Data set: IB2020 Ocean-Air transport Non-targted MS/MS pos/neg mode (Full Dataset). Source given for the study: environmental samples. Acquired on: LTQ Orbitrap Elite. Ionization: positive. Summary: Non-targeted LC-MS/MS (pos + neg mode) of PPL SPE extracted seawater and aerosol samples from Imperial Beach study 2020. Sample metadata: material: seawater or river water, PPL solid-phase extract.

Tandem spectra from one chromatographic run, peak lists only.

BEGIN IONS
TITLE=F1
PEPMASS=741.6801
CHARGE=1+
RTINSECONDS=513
214.2522 100
215.2557 48
216.2591 11
END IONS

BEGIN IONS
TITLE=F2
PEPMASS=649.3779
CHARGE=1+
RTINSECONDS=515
505.3312 6
577.3534 59
578.3554 9
649.3733 100
END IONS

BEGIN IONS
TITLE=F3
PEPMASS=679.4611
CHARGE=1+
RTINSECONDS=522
679.4581 100
679.5536 2
679.6025 2
679.6656 1
END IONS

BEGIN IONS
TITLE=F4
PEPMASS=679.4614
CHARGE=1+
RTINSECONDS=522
679.4577 100
679.5568 2
679.6013 3
679.6660 2
679.7290 1
END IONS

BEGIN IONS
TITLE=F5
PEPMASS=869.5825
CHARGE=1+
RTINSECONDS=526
869.5776 100
869.7209 3
869.7861 3
869.8768 2
869.9676 1
END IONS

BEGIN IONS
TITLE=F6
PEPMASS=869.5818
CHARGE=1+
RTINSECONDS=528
869.5763 100
869.7214 3
869.7839 3
869.8765 2
END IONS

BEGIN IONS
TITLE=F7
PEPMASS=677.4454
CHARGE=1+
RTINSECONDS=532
270.3177 1
677.4416 100
END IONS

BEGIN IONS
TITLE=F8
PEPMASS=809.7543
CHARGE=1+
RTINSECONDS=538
89.9417 16
170.8081 13
210.1035 11
274.2643 12
296.7311 11
339.2187 11
399.8957 12
406.0321 12
428.4791 11
600.7548 11
603.2307 12
681.5416 12
710.0148 13
737.4641 100
END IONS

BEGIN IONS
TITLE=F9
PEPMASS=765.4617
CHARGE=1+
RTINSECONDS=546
77.0478 2
85.0507 5
522.1287 2
621.4103 4
693.4370 39
765.4576 100
END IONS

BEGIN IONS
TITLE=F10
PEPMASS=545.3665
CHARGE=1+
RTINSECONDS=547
503.3170 1
545.3647 100
END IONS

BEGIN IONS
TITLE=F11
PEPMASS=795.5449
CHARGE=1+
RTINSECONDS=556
795.3577 1
795.5411 100
795.6710 3
795.7239 3
795.8023 2
795.8842 1
END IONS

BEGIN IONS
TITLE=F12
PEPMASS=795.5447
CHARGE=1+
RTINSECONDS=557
795.3583 1
795.5413 100
795.6696 4
795.7245 4
795.8026 2
END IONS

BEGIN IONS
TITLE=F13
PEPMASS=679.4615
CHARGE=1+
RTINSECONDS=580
679.3145 1
679.4581 100
679.5566 3
679.6026 3
679.6664 1
679.7270 1
END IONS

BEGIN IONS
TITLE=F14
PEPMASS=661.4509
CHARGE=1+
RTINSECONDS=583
661.2484 1
661.4476 100
661.6125 1
661.6467 1
END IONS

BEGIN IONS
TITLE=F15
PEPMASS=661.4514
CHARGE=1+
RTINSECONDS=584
619.4037 1
661.4485 100
END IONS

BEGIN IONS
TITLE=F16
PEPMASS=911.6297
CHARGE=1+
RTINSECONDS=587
911.6248 100
911.7769 4
911.8503 4
911.9489 2
END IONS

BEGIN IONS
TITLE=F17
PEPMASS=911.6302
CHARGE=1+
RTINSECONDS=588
911.6242 100
911.7766 4
911.8495 4
911.9481 2
END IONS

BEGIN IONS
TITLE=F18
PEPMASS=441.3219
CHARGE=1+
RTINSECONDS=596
89.0593 22
90.0848 6
98.0964 6
115.8607 6
121.0643 21
133.0854 20
165.0904 22
197.9118 7
209.1174 11
245.7497 6
247.2052 12
262.1488 7
412.1710 7
441.3251 100
END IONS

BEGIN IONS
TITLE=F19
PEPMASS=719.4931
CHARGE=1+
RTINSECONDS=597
79.9423 5
79.9471 1
80.0538 3
677.4473 1
719.4894 100
END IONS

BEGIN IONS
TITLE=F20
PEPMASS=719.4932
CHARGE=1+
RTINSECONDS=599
79.9422 5
79.9469 1
80.0536 2
719.4890 100
END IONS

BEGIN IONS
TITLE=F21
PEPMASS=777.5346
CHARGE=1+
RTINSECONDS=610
777.5306 100
777.6509 3
777.7067 3
777.7856 1
END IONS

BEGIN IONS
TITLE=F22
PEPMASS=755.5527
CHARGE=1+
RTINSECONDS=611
57.0335 49
112.9774 47
143.1264 46
157.1224 94
184.0732 89
187.9617 45
329.9609 50
374.3125 56
385.2767 47
446.9814 46
460.2044 45
504.7000 51
652.6629 51
681.3883 100
END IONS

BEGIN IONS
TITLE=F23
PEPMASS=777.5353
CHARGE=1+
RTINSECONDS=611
777.5310 100
777.6498 2
777.7075 2
777.7863 1
END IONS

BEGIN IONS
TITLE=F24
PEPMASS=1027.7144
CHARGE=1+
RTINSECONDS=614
1027.4586 1
1027.7078 100
1027.8912 5
1027.9777 4
END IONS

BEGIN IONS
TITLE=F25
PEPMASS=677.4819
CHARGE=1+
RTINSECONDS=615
677.3350 1
677.4782 100
677.5764 3
677.6218 3
677.6862 1
677.7458 1
END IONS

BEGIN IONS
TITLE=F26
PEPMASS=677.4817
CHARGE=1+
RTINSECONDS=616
677.3347 1
677.4780 100
677.5768 3
677.6212 3
677.6854 2
677.7473 1
END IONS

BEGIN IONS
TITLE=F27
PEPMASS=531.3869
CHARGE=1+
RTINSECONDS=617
59.0423 5
531.3848 100
END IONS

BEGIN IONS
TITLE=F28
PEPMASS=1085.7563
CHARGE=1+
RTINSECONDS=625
62.9746 1
120.8601 8
120.9717 3
182.8405 2
197.9957 1
232.2327 1
373.0836 1
373.3461 1
546.6904 1
567.9617 1
683.4182 1
1015.8334 1
1045.9771 1
1085.7493 100
END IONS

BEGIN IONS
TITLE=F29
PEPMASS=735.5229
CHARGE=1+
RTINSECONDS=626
62.0469 81
65.9253 90
91.9784 97
99.8891 88
152.0220 100
213.7857 97
316.9117 94
END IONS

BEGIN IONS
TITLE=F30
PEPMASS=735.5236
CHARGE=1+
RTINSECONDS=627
81.9469 1
735.5206 100
END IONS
